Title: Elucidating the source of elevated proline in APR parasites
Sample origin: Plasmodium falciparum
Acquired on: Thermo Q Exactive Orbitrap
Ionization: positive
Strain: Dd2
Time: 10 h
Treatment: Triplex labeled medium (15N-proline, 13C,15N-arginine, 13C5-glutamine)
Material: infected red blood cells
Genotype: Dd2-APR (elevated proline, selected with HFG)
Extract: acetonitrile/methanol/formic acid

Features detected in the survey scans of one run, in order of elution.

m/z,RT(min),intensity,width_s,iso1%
328.916,8.08,5.9e5,1,-
305.900,8.08,5.7e5,1,-
154.990,8.08,4.7e5,2,-
160.035,8.08,3.3e5,3,-
161.032,8.08,3.1e5,3,-
180.990,8.08,2.5e5,6,-
178.009,8.08,2.3e5,4,-
264.873,8.08,2.1e5,1,-
359.819,8.08,2.1e5,1,-
336.803,8.08,1.8e5,1,-
104.107,8.09,1.0e6,9,-
110.020,8.09,8.2e5,4,-
239.206,8.09,2.6e5,2,-
97.969,8.09,2.3e5,6,-
278.881,8.09,1.8e5,7,-
239.064,8.10,2.0e5,1,-
219.134,8.10,1.8e5,4,-
117.074,8.11,1.3e6,2,-
142.948,8.12,8.5e5,28,-
98.512,8.12,4.7e5,6,-
77.038,8.12,2.6e5,1,-
118.057,8.12,2.0e5,3,-
118.086,8.13,2.1e5,1,-
245.093,8.13,6.9e5,3,8
261.068,8.13,5.3e5,3,12
206.140,8.13,3.3e5,8,8
70.065,8.13,1.8e5,5,-
77.038,8.14,2.8e5,2,-
74.096,8.14,2.4e5,12,-
146.981,8.15,9.5e5,23,6
131.118,8.15,4.4e5,7,-
132.102,8.15,2.1e5,11,-
186.113,8.15,1.0e6,4,12
248.164,8.15,3.4e5,9,-
217.130,8.15,2.1e5,3,-
354.097,8.17,2.5e5,4,13
164.930,8.17,8.2e5,15,-
262.907,8.17,4.4e5,14,-
180.904,8.17,3.1e5,14,-
252.078,8.18,4.0e5,4,-
230.096,8.18,7.6e5,4,-
77.038,8.18,3.0e5,4,-
268.052,8.20,1.4e6,3,12
111.020,8.20,2.4e5,2,-
293.207,8.20,1.9e5,2,-
382.866,8.21,3.1e5,10,-
104.624,8.21,6.8e5,5,-
118.065,8.22,1.2e6,12,-
103.593,8.22,1.1e6,3,-
104.625,8.22,1.1e6,2,-
243.184,8.23,1.2e6,3,7
103.594,8.23,9.4e5,4,-
88.076,8.23,3.1e5,3,-
97.969,8.23,2.2e5,1,-
213.091,8.23,2.1e5,2,-
181.989,8.23,1.8e5,2,-
77.038,8.26,3.2e5,2,-
112.018,8.27,2.0e5,2,-
132.060,8.28,5.6e5,2,-
241.102,8.28,2.0e5,2,-
195.158,8.28,1.8e5,137,-
209.096,8.28,5.2e5,4,-
88.076,8.28,2.2e5,2,-
306.130,8.29,7.7e5,5,14
145.955,8.29,2.7e5,16,-
276.119,8.29,2.0e5,4,-
133.074,8.30,1.2e6,4,-
104.117,8.30,8.9e5,1,10
217.119,8.30,7.3e5,4,12
176.041,8.30,2.5e5,4,-
88.076,8.30,2.3e5,1,-
170.033,8.30,1.3e6,10,-
114.066,8.30,5.2e5,5,-
104.137,8.30,4.6e5,3,-
125.973,8.30,1.9e5,17,-
104.097,8.31,1.2e6,2,-
263.147,8.31,8.8e5,3,5
104.103,8.32,9.4e5,3,-
140.996,8.32,6.1e5,20,-
77.038,8.32,3.4e5,5,-
88.076,8.32,2.5e5,3,-
104.096,8.32,1.3e6,2,-
186.981,8.32,7.8e5,20,-
142.991,8.32,2.6e5,18,-
152.022,8.32,2.1e5,9,-
392.158,8.32,2.1e5,5,-
104.136,8.33,8.4e5,2,-
370.176,8.33,4.3e5,5,-
143.959,8.33,5.0e5,20,-
304.162,8.33,2.6e5,4,-
104.119,8.34,1.1e6,1,-
116.972,8.34,2.3e5,9,-
104.079,8.34,9.8e5,1,-
104.118,8.34,6.4e5,1,-
132.037,8.34,5.1e5,1,-
343.198,8.34,2.0e5,4,-
159.077,8.36,3.1e5,5,-
253.122,8.36,5.2e5,4,11
198.085,8.36,2.0e5,4,-
118.065,8.37,1.1e6,6,-
77.038,8.37,3.1e5,7,-
176.103,8.37,1.9e5,4,-
236.957,8.38,2.4e5,18,-
191.067,8.38,3.4e5,5,-
163.123,8.38,2.8e5,4,-
160.097,8.38,6.6e5,4,9
132.094,8.38,3.4e5,2,-
112.051,8.40,2.1e5,11,-
324.060,8.41,3.0e5,11,-
110.020,8.44,7.4e5,5,-
328.916,8.44,5.7e5,2,10
305.900,8.44,5.6e5,5,8
98.512,8.44,5.1e5,5,-
111.020,8.44,3.2e5,18,-
264.873,8.44,1.8e5,2,-
159.969,8.44,9.6e5,9,4
138.996,8.44,8.7e5,8,-
113.964,8.44,7.4e5,7,-
287.889,8.44,6.5e5,2,9
154.990,8.44,5.1e5,5,-
180.990,8.44,2.2e5,9,-
359.819,8.44,1.8e5,2,-
97.969,8.44,1.8e5,8,-
318.792,8.44,1.7e5,2,-
216.064,8.46,5.0e5,5,-
238.045,8.46,2.7e5,4,-
203.103,8.46,1.9e5,4,-
198.088,8.47,3.9e5,4,10
261.088,8.47,1.3e6,13,11
173.092,8.47,2.6e5,4,-
257.097,8.47,1.9e5,5,-
293.057,8.48,5.9e5,4,9
125.986,8.48,4.5e5,31,-
256.070,8.48,1.8e5,3,-
256.105,8.49,3.8e5,5,-
201.087,8.49,2.5e5,3,-
277.062,8.49,6.6e5,11,-
240.096,8.49,2.1e5,3,-
330.170,8.51,3.3e5,5,52
250.178,8.51,2.0e5,11,-
440.140,8.52,5.6e5,10,-
262.165,8.52,3.5e5,4,-
276.156,8.52,3.4e5,4,11
118.066,8.53,8.9e5,2,-
77.038,8.53,2.8e5,8,-
202.144,8.54,3.0e5,4,13
130.017,8.54,9.0e5,1,-
440.641,8.55,2.8e5,12,-
151.085,8.55,1.9e5,1,-
111.010,8.57,1.1e6,5,-
224.990,8.57,2.0e5,4,-
130.017,8.57,1.5e6,2,5
73.532,8.57,3.5e5,2,-
291.977,8.57,5.3e5,6,30
83.037,8.57,2.2e5,2,-
221.018,8.58,2.5e5,7,-
225.987,8.58,2.2e5,4,-
152.033,8.58,1.9e5,1,-
200.973,8.58,1.8e5,5,-
286.959,8.58,1.8e5,4,-
176.128,8.58,1.4e6,4,10
172.133,8.58,1.2e6,5,-
179.991,8.58,3.8e5,7,-
355.981,8.58,3.5e5,4,-
218.984,8.58,3.1e5,4,-
164.067,8.58,2.9e5,5,-
83.536,8.58,2.8e5,5,-
182.962,8.58,1.8e5,5,-
146.030,8.59,1.3e6,6,4
192.062,8.59,1.3e6,6,11
203.007,8.59,1.0e6,8,11
141.051,8.59,8.5e5,6,6
223.989,8.59,7.6e5,4,-
82.014,8.59,7.4e5,6,-
95.044,8.59,5.5e5,5,-
268.961,8.59,4.2e5,6,25
124.041,8.59,3.7e5,5,-
316.988,8.59,3.0e5,6,-
86.993,8.59,2.3e5,6,-
129.020,8.59,1.5e6,6,9
94.546,8.59,4.3e5,5,-
94.547,8.59,4.0e5,4,-
248.088,8.60,2.6e5,6,-
112.006,8.60,1.1e6,3,-
181.989,8.60,2.6e5,18,-
210.197,8.61,1.1e6,4,11
91.542,8.61,3.4e5,5,-
296.966,8.61,2.8e5,4,19
255.939,8.61,2.5e5,5,-
276.630,8.61,1.8e5,5,-
552.250,8.61,1.8e5,4,38
293.171,8.61,4.8e5,3,13
129.066,8.61,4.4e5,4,-
77.038,8.61,3.0e5,2,-
74.096,8.61,2.4e5,52,-
273.950,8.61,2.3e5,5,23
247.635,8.61,2.0e5,6,-
134.083,8.61,2.0e5,4,-
180.073,8.61,1.8e5,5,-
256.640,8.61,6.5e5,6,-
83.038,8.61,2.3e5,4,-
412.712,8.61,2.2e5,3,-
531.287,8.62,1.0e6,6,20
257.142,8.63,2.0e5,5,-
231.098,8.64,2.2e5,7,-
144.982,8.64,1.4e6,7,-
180.990,8.64,2.0e5,4,-
246.172,8.65,1.1e6,9,-
145.050,8.65,8.1e5,4,6
205.121,8.65,2.1e5,3,-
226.105,8.65,2.1e5,4,-
118.065,8.65,1.1e6,5,-
85.028,8.66,5.7e5,4,-
123.092,8.66,4.8e5,9,-
77.038,8.66,2.8e5,1,-
130.159,8.67,1.8e5,52,-
130.017,8.67,4.5e5,3,-
261.088,8.68,4.9e5,12,12
196.181,8.68,4.5e5,3,10
77.038,8.70,3.2e5,6,-
85.028,8.70,2.0e5,2,-
404.215,8.71,3.3e5,4,-
146.980,8.73,3.0e5,1,-
257.977,8.74,2.3e5,6,18
171.006,8.75,1.9e5,11,-
208.040,8.76,3.5e5,10,-
102.034,8.76,3.3e5,3,-
296.971,8.76,2.3e5,7,-
185.024,8.77,1.1e6,11,7
230.114,8.77,4.8e5,5,-
90.526,8.77,3.9e5,5,-
168.016,8.77,3.9e5,11,-
79.018,8.77,1.9e5,7,-
102.970,8.77,2.2e5,11,-
99.531,8.78,8.0e5,9,-
111.039,8.78,6.4e5,9,-
177.958,8.78,3.6e5,14,-
129.979,8.78,2.7e5,10,-
255.944,8.78,6.1e5,7,8
273.955,8.78,5.9e5,7,-
102.034,8.78,4.1e5,6,-
195.969,8.78,3.7e5,14,-
162.008,8.78,2.8e5,10,-
300.916,8.78,2.7e5,10,-
193.974,8.78,2.5e5,13,-
250.939,8.78,2.3e5,7,-
440.251,8.78,2.2e5,6,27
122.547,8.78,2.1e5,7,-
152.947,8.79,2.8e5,14,13
218.985,8.79,4.3e5,15,-
232.929,8.80,5.5e5,8,-
214.918,8.80,5.0e5,8,-
126.990,8.80,3.6e5,11,16
350.893,8.80,2.2e5,13,-
118.065,8.80,1.1e6,1,-
282.905,8.80,2.9e5,10,-
184.095,8.82,3.7e5,5,-
248.150,8.82,6.1e5,5,-
90.526,8.83,2.8e5,2,-
163.110,8.83,1.8e5,4,-
138.055,8.84,1.8e5,6,-
118.065,8.87,1.1e6,6,-
175.144,8.87,2.1e5,4,-
220.935,8.88,2.1e5,19,-
118.066,8.88,1.1e6,2,-
132.121,8.90,1.1e6,4,4
118.052,8.90,4.6e5,1,-
84.960,8.91,1.5e6,4,-
309.138,8.91,1.2e6,5,16
118.099,8.91,3.9e5,2,-
141.072,8.93,3.4e5,5,-
122.071,8.93,1.8e5,5,-
117.465,8.94,1.9e5,2,-
118.713,8.94,1.9e5,3,-
288.922,8.95,2.1e5,16,-
118.052,8.96,7.7e5,1,-
110.020,8.96,2.9e5,1,-
118.066,8.97,9.5e5,4,-
118.074,8.97,4.6e5,1,-
204.069,8.97,2.5e5,4,-
325.133,8.97,2.5e5,5,-
142.948,8.98,3.2e5,15,-
164.930,8.98,3.1e5,13,-
118.102,8.98,1.8e5,3,-
118.065,8.99,1.1e6,3,-
113.964,8.99,3.5e5,5,-
141.959,8.99,1.1e6,10,-
84.960,8.99,9.5e5,4,-
144.982,8.99,9.2e5,27,-
159.969,8.99,5.8e5,11,-
154.991,8.99,2.3e5,10,-
146.981,9.00,4.2e5,25,-
98.512,9.00,2.1e5,12,-
208.095,9.01,2.0e5,5,-
118.065,9.02,1.0e6,2,-
186.113,9.02,1.0e6,5,11
250.178,9.02,2.2e5,13,-
255.146,9.02,2.1e5,3,-
142.027,9.06,9.9e5,3,-
77.038,9.06,3.1e5,11,-
190.108,9.06,2.1e5,4,-
118.065,9.07,1.0e6,3,-
298.084,9.10,2.6e5,4,14
319.162,9.10,1.9e5,5,-
164.009,9.10,4.9e5,20,-
376.228,9.10,4.7e5,6,17
288.203,9.10,2.1e5,6,-
185.991,9.11,4.1e5,8,-
120.966,9.11,2.6e5,9,-
397.207,9.11,2.3e5,5,20
277.062,9.13,4.8e5,4,10
261.088,9.13,1.3e6,5,-
144.102,9.13,5.5e5,2,-
276.102,9.13,5.4e5,5,15
110.071,9.14,1.2e6,3,-
274.104,9.14,5.7e5,3,-
515.226,9.14,4.6e5,3,-
362.086,9.14,3.9e5,4,11
177.057,9.14,3.9e5,2,-
269.161,9.15,4.8e5,3,16
177.143,9.15,3.1e5,1,-
258.116,9.15,2.1e5,3,21
200.128,9.15,2.0e5,5,-
228.196,9.15,1.8e5,52,-
118.065,9.16,1.1e6,5,-
71.062,9.16,3.1e5,2,-
524.059,9.16,2.6e5,5,-
686.099,9.17,8.9e5,6,28
332.562,9.17,6.9e5,5,26
73.789,9.17,4.2e5,6,-
542.069,9.17,3.7e5,6,24
415.219,9.17,3.6e5,5,-
70.065,9.17,1.9e5,1,-
177.093,9.17,9.6e5,1,-
136.062,9.17,5.2e5,7,-
77.038,9.17,3.5e5,2,-
564.051,9.17,3.4e5,6,23
428.037,9.18,5.2e5,6,-
159.109,9.18,4.0e5,2,-
175.980,9.18,2.7e5,5,-
160.093,9.19,1.3e6,6,8
179.123,9.19,5.2e5,5,-
158.093,9.19,3.2e5,5,-
178.269,9.19,2.8e5,4,-
308.214,9.19,2.0e5,3,-
130.098,9.19,1.5e6,5,-
70.065,9.19,2.2e5,2,-
232.083,9.19,1.9e5,6,-
118.065,9.20,1.1e6,2,-
159.096,9.20,4.5e5,5,-
116.071,9.20,3.6e5,7,-
320.214,9.20,2.8e5,3,-
221.084,9.20,2.0e5,4,-
181.091,9.20,1.8e5,3,-
367.144,9.20,4.4e5,5,-
294.199,9.20,4.1e5,5,-
159.109,9.20,3.9e5,3,-
112.051,9.20,2.6e5,5,-
239.149,9.20,2.4e5,136,-
176.117,9.21,1.0e6,6,-
199.102,9.21,8.0e5,4,5
324.060,9.21,6.0e5,6,11
175.982,9.21,2.0e5,6,-
246.080,9.21,1.9e5,5,-
70.065,9.21,2.4e5,2,-
447.068,9.22,2.5e5,6,12
156.068,9.22,1.8e5,5,-
124.059,9.24,4.7e5,8,-
156.097,9.24,3.3e5,1,-
177.143,9.24,4.1e5,1,-
148.043,9.24,3.6e5,5,-
158.081,9.25,2.3e5,6,-
112.087,9.25,2.2e5,7,-
82.052,9.26,1.9e5,2,-
142.027,9.27,1.4e6,4,-
118.086,9.27,9.9e5,2,-
111.075,9.28,6.2e5,6,-
157.074,9.28,6.0e5,6,-
83.060,9.28,3.6e5,19,-
177.146,9.28,2.2e5,5,-
82.052,9.28,2.1e5,2,-
233.161,9.28,5.0e5,7,-
200.041,9.29,3.4e5,7,-
260.161,9.29,1.8e5,4,-
156.084,9.29,4.2e5,5,-
156.072,9.29,2.2e5,2,-
118.086,9.30,8.3e5,5,-
490.252,9.30,3.6e5,7,23
118.065,9.30,1.2e6,4,-
156.099,9.30,2.4e5,3,-
71.062,9.32,7.4e5,2,-
77.038,9.32,3.1e5,3,-
179.062,9.32,5.9e5,5,-
70.065,9.32,2.0e5,5,-
221.150,9.32,2.0e5,8,-
134.101,9.32,3.0e5,4,16
133.097,9.33,1.3e6,4,-
71.062,9.33,7.0e5,2,-
77.038,9.33,3.1e5,2,-
115.087,9.33,4.1e5,4,-
